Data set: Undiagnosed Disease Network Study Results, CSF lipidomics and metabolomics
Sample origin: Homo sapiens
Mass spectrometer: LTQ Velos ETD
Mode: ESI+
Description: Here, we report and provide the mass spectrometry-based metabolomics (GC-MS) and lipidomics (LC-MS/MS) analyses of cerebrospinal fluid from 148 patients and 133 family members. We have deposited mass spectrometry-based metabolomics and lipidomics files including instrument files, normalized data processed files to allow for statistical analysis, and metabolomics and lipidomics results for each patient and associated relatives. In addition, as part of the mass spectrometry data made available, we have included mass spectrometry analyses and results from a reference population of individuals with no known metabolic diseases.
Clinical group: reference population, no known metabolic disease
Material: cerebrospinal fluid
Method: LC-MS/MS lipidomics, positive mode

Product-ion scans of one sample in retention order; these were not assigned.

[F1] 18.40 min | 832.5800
184.0400 100
355.1030 2
522.3780 2
772.6957 3
773.5329 3
814.7872 2
815.7043 6

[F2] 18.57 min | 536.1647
147.0658 16
149.0449 42
167.0555 4
221.0845 14
223.0638 10
225.0430 3
239.0952 3
281.0512 100
299.0616 57
326.9659 13
341.0181 17
344.9764 14
355.0699 3
359.0287 9
415.0368 50
503.1080 3

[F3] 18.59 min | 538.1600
147.0655 26
149.0447 71
150.0437 11
151.0415 21
167.0550 7
221.0843 14
223.0663 11
225.0596 8
281.0510 86
282.0516 41
283.0482 100
299.0612 50
300.0618 27
301.0588 62
326.9654 8
327.9665 5
328.9635 17
341.0181 7
342.0176 8
343.0151 22
344.9753 8
345.9748 6
346.9739 21
361.0264 12
415.0360 13
416.0366 15
417.0343 82
505.1056 7

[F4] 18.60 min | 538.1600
281.0714 7
282.0461 3
283.0509 11
504.2136 2
505.1170 36
521.1227 100

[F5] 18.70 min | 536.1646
147.0656 17
149.0448 43
167.0554 4
221.0844 14
223.0638 9
225.0432 3
239.0953 3
281.0512 100
299.0616 60
326.9657 13
341.0179 15
344.9763 14
355.0699 3
359.0286 9
415.0367 45
503.1081 3

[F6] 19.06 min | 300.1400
81.0859 4
97.1224 11
121.1395 5
156.1355 6
165.0119 5
167.1313 4
169.0324 6
179.0099 11
182.1349 5
197.2185 4
199.2342 10
200.1905 6
207.1214 7
214.1094 4
224.8153 10
226.2424 6
229.0841 4
231.0595 5
240.0860 30
240.8709 25
242.1988 11
243.2401 10
245.1157 5
254.2902 24
265.2198 3
277.1187 4
282.3046 69
283.2311 100

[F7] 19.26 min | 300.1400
123.1592 1
131.0806 1
143.0670 1
145.9174 1
155.1484 3
167.0775 2
167.9831 2
181.0547 1
183.2298 1
200.1941 2
215.1788 4
232.1013 1
235.2602 1
237.1598 2
239.1632 1
240.1101 9
241.0238 3
242.2781 2
254.2581 9
255.0279 1
258.1546 1
265.1904 3
272.1309 2
276.8882 2
282.1127 15
283.0909 27
285.3068 1
300.1400 100

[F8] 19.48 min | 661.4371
493.2505 23
549.3135 81
605.3762 100
661.4382 49

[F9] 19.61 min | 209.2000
100.0919 12
113.0501 2
121.0384 3
123.1169 2
135.1320 2
149.0131 70
151.1555 4
152.1832 3
153.1782 8
163.1680 8
167.0239 45
177.0777 3
181.1758 4
182.1795 37
191.0821 100

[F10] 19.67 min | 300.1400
113.0982 9
125.1487 5
133.0399 5
151.1624 5
155.1156 3
165.1512 17
168.1822 6
175.0513 3
179.0959 5
183.1520 5
193.1125 8
200.0381 3
225.1622 6
229.0943 3
230.2750 4
237.0707 4
240.2645 19
242.1839 10
244.2623 8
254.3074 6
255.7572 7
257.0683 3
258.0283 7
264.2957 3
266.1415 3
282.2855 100
283.2019 95

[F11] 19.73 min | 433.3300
99.0701 19
127.0973 70
141.0977 74
149.0022 23
275.0630 100
286.9412 2
288.3510 9
289.0947 76
293.1129 26
307.1711 24
320.9482 10
322.9165 7
345.1378 3
373.1234 5
375.0261 6
397.2500 4
415.2690 17
416.2290 15

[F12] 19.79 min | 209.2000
100.1354 8
113.1195 2
135.1016 2
149.0372 68
151.1770 5
153.1500 8
163.1127 5
167.1011 40
177.1973 4
181.0448 12
191.0379 100
192.0816 3

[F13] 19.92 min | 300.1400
133.0370 5
151.1988 4
155.1850 3
156.1962 5
189.0692 3
194.0168 3
197.1861 4
201.0241 2
202.1237 3
213.2337 4
214.9365 4
225.2242 7
229.0856 2
232.1725 2
238.2683 3
240.1827 5
242.2370 11
243.2870 8
254.2101 18
255.2725 3
257.1796 4
258.1592 5
264.2322 15
265.1126 5
271.3093 6
282.2350 52
283.2592 100
284.0394 5

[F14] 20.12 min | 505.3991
167.1105 6
237.1860 8
253.1270 13
265.1315 9
279.2882 7
289.1707 8
294.8599 7
377.8216 16
389.3321 9
390.4436 11
391.2758 6
393.1552 8
404.8605 10
407.3455 6
417.4170 14
421.1874 14
428.3451 7
429.3291 11
434.9500 10
443.4368 10
447.2620 50
449.4666 6
451.4718 6
461.7752 16
463.3777 11
486.8222 18
488.4595 38
497.1204 100

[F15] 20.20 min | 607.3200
223.0475 26
224.0585 13
241.0294 34
242.0790 24
272.2296 12
279.1268 100
280.1224 97
281.0826 21
297.1866 31
298.1088 29
299.1367 8
335.1876 28
336.1876 44
337.2048 22
343.0834 14
344.0862 17
353.1938 13
354.1901 23
399.1609 10
400.1231 15
437.0873 9
438.1300 15
493.2070 23
494.2395 68
495.1964 32
549.2743 11
550.2615 82
551.2501 58

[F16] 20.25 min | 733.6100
184.0978 100
185.0664 25
186.0807 7
714.6180 5
715.7090 11

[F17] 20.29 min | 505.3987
101.0914 21
113.0827 23
124.9994 26
152.1495 24
160.1563 25
163.0164 47
223.1140 25
374.7923 25
423.8866 24
438.1930 26
446.2752 100
490.8486 28
499.1263 25

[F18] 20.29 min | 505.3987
123.1348 10
137.1198 10
139.1589 7
151.0664 16
235.1158 8
281.2385 8
309.1731 7
318.2765 8
347.6741 12
374.2928 10
385.2016 7
393.1607 13
405.2698 8
415.1418 10
426.1727 8
427.9125 7
431.3059 9
445.3142 36
446.2784 85
447.3155 17
449.1759 10
461.4225 9
462.7057 9
469.3715 33
487.4325 57
488.3248 51
490.2709 7
497.0548 100

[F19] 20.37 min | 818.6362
504.4713 10
759.7430 5
760.6357 100
782.7465 13
783.6947 9

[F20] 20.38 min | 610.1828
147.0657 5
149.0449 14
221.0845 31
239.0952 8
266.9991 13
281.0514 20
285.0099 19
299.0618 12
326.9658 3
344.9764 3
355.0699 100
400.9848 16
415.0367 11
418.9954 4
489.0558 3

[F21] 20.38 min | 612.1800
147.0656 7
149.0448 17
151.0416 4
221.0844 36
222.0847 10
223.0807 15
239.0952 8
266.9989 10
267.9995 5
268.9962 9
281.0513 19
282.0517 7
283.0484 17
285.0099 18
286.0099 7
287.0069 13
299.0616 11
300.0612 5
301.0587 7
355.0699 62
356.0707 38
357.0678 100
400.9839 6
401.9848 6
402.9826 18
417.0343 12
420.9920 5
491.0528 4

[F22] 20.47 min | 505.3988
123.1417 10
251.1295 10
256.2031 11
304.2672 9
311.2139 18
317.3250 19
329.1303 11
331.2802 11
347.7214 11
361.1971 14
386.0515 10
387.6656 18
391.0461 14
421.0631 20
424.8475 22
425.4678 13
427.4933 9
445.2967 16
446.3367 20
447.3928 43
449.2451 19
453.4460 15
457.2723 12
469.3077 18
487.4049 100
488.3144 52
496.8739 73
497.4904 49

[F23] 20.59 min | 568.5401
249.1055 7
299.3366 6
311.3739 8
325.3495 6
369.1272 10
382.4518 8
409.0847 6
424.3298 7
428.2058 6
438.0970 9
465.3069 54
466.2456 7
483.1995 27
494.1972 10
508.1880 31
509.2314 9
510.3463 32
511.2763 15
512.3686 36
532.2554 13
533.3098 10
538.7549 8
550.4000 57
551.4670 100
559.0976 12
559.8669 12
560.4880 6
561.8428 12

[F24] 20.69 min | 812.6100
184.0387 100
184.9989 16
185.9859 6
752.5812 2
753.6315 9
754.6774 3
794.4505 4
795.7248 2

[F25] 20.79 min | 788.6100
184.0426 100
185.0297 24
186.0385 9

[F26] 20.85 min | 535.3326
235.0359 10
273.0907 13
291.0695 20
329.1385 91
385.2664 21
423.2742 4
441.2507 100
479.2437 64
480.0113 4

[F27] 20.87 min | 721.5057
128.0006 80
128.0396 68
184.0717 100
205.0686 67
262.0469 82
353.9406 73
368.8444 77
496.4337 90
504.9227 72
616.4814 76
616.5574 74
668.6357 70
695.2976 86

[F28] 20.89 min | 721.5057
184.1286 33
197.0438 15
357.1642 15
397.3307 17
416.8542 27
433.4653 21
463.4072 15
464.3995 51
521.5669 22
574.6035 55
575.5928 28
591.5472 37
597.6662 42
605.2007 29
633.3813 19
636.2880 72
637.4655 21
661.3958 89
662.6988 23
663.6275 100
675.5773 16
678.7354 41
685.4743 26
686.2371 19
687.4413 31
702.5949 41
703.6562 76
704.5480 100

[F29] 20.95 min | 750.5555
107.9213 2
124.9996 4
126.9647 2
146.9815 6
184.0731 100
185.0768 25
186.0779 10
207.8506 3
252.7707 2
300.3172 3
318.9215 3
340.8070 2
387.2902 5
443.1843 2
551.3149 8
607.3856 4
672.8948 2

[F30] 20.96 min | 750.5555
184.0654 100
185.0869 17
311.2351 5
364.2531 14
387.3572 9
390.2274 5
392.2859 6
604.1208 5
609.4780 7
625.5162 32
626.5579 36
663.5278 49
664.6042 6
665.4680 6
691.4403 6
706.8337 5
715.5147 6
732.4937 26
733.3079 10

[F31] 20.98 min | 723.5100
309.2803 5
351.1809 3
492.3411 2
523.2876 2
579.4977 2
598.3300 2
599.5533 35
607.3417 7
608.5654 2
617.3940 2
618.4332 2
625.5106 6
637.6500 3
638.3487 2
661.7069 2
663.3924 69
664.4564 100
665.8543 5
667.2961 3
677.5895 4
687.2366 3
705.3344 49
706.5156 27
714.8000 3

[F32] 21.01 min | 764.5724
102.1274 100

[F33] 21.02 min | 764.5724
307.2937 6
358.2320 6
378.3256 13
404.2828 16
405.1797 13
429.1570 6
482.4213 6
508.5026 7
607.4254 11
649.5685 7
650.5021 7
662.4153 8
663.5215 100
664.7305 10
665.4241 8
679.6304 25
692.3228 6
704.8995 8
708.6536 10
727.9166 7
728.8583 16
729.6964 27
733.7667 9
745.6931 42
746.5833 74
747.4610 73
748.5376 20

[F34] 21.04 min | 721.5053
184.1816 100
186.1515 19
380.3384 42
384.9948 67
399.3707 9
406.3807 16
509.4991 57
565.1587 11
605.0064 32
661.6005 15
662.9821 53
663.6093 50

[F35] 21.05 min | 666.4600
553.3715 8
554.3362 11
608.6296 5
609.5484 39
610.4082 100

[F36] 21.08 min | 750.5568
184.0776 100
184.9981 15
234.1877 4
247.1548 7
421.2644 13
450.4359 4
467.0906 5
473.0118 7
496.5289 5
538.6143 7
544.6481 10
545.3684 4
625.5671 21
626.5405 13
663.5694 62
664.6146 15
676.7477 8
687.2615 6
690.7075 13
691.9180 5
707.5801 7
713.1381 4
714.3828 6
714.9985 7
715.7479 5
722.4256 4
731.3660 10
732.9799 6

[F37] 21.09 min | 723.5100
599.5294 8
607.5004 3
608.5054 7
625.4247 4
638.0208 2
663.4600 72
664.4888 100
665.3062 4
705.5170 22
706.5041 17

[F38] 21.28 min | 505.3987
165.1828 11
299.0075 7
313.3224 11
319.1139 16
341.3579 7
357.1180 13
362.1318 7
365.4000 7
387.1751 12
392.9384 7
407.2632 14
417.3423 15
419.4518 7
420.1825 9
421.0771 12
442.1282 7
443.2086 12
445.3026 62
446.2007 16
447.2374 40
449.4646 22
460.0240 7
461.1170 7
462.1776 8
463.4104 12
487.3861 100
488.3996 42
497.0616 82

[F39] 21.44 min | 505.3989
123.1209 19
249.1922 9
251.2806 7
253.0273 12
267.1849 11
269.1157 17
296.9115 8
305.1344 10
345.1027 8
375.2045 7
385.2007 11
389.2534 11
401.4079 8
403.1685 10
407.3239 13
418.2662 11
442.2307 7
443.1902 11
446.5040 20
447.2722 27
469.0882 16
470.2811 14
471.2918 9
477.3029 10
487.3065 100
488.3618 99
496.0298 8
497.0293 72

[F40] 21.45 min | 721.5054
164.0019 2
184.0732 100
185.0767 11
465.0475 2

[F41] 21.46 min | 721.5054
184.0326 100
185.0235 10
297.3661 4
447.3007 5
493.3628 7
519.5150 4
537.4510 6
543.5125 4
559.4467 7
573.3331 4
591.3832 17
593.3715 5
609.6188 7
636.4679 20
658.5114 9
660.7693 6
661.5778 21
663.3879 20
664.0495 5
665.4056 9
675.2722 5
677.5827 9
685.6027 8
691.5128 7
694.6689 7
702.6133 6
703.5677 42
704.4712 8

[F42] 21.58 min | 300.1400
106.1135 6
128.1649 3
136.1166 7
144.1760 3
160.2007 5
183.9844 5
187.1696 5
188.1860 3
194.1757 3
214.2404 4
223.2608 7
226.1986 3
232.2716 6
236.2402 9
237.2394 4
240.1649 9
241.2299 11
242.0876 3
243.1746 4
244.1728 4
253.2003 13
256.1905 4
259.1072 8
264.0299 3
265.2686 7
282.3443 100
283.2020 99
283.8806 5

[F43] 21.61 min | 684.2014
147.0657 9
149.0449 24
167.0554 3
207.0323 10
221.0844 43
223.0638 6
225.0429 24
239.0951 10
266.9991 9
281.0512 19
285.0098 15
295.1034 3
299.0616 10
324.9869 2
341.0179 100
355.0699 61
359.0284 62
400.9846 16
415.0364 3
418.9954 4
429.0889 38
475.0038 7
489.0560 3

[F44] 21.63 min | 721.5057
184.0733 100
293.7708 13
381.1372 11
423.9892 10
608.3561 12
629.7448 11
716.3540 11

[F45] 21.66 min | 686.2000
147.0656 17
149.0448 45
207.0320 15
221.0844 63
222.0845 16
223.0793 21
225.0431 40
227.0398 11
239.0948 17
266.9987 11
281.0507 21
283.0493 14
285.0099 20
341.0178 98
342.0187 47
343.0154 100
355.0695 57
356.0709 32
357.0678 65
359.0282 56
360.0284 29
361.0266 58
400.9854 10
402.9824 20
429.0885 22
430.0883 15
431.0869 43
477.0027 13

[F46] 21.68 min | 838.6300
184.0232 100
524.4123 3
761.5323 3
791.5691 9

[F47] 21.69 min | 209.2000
100.1043 11
113.1131 3
135.1541 3
139.1095 32
149.0072 83
151.1633 4
153.1839 8
167.1438 50
181.2234 3
182.2206 44
190.1782 4
191.0935 100

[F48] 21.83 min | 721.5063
101.9762 26
160.0942 37
184.0728 100
207.8666 25
253.9764 31
359.7415 32
378.3630 32
464.4039 31
577.6527 29
682.2350 32

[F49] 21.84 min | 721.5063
184.1186 2
283.2048 3
465.3118 3
469.3682 2
477.4435 3
493.2964 2
509.4622 1
521.3984 3
523.6017 1
591.3289 4
605.4199 2
613.4641 1
633.2867 2
634.4147 1
636.4415 4
645.4114 2
647.6887 2
661.4957 12
663.4223 5
665.5239 1
677.5005 2
679.5292 2
685.5030 5
702.7241 5
703.6372 18
704.6019 11
711.7433 2
721.5047 100

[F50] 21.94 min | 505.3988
239.0723 8
253.0111 10
270.0773 9
297.2776 8
319.7939 11
333.4138 12
355.2720 8
369.4487 8
373.3848 10
417.1561 8
431.3357 11
443.2195 9
445.1703 26
446.3167 17
447.2718 100
459.2880 11
461.4492 9
467.4003 12
469.4431 13
470.3755 10
473.5445 20
475.2614 9
476.3022 9
487.4216 71
488.3675 45
489.9383 10
496.2393 18
496.9708 87

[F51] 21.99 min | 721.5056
145.8611 32
184.0738 100
282.0097 45
321.3526 34
324.3275 33
482.6593 45
611.7551 36
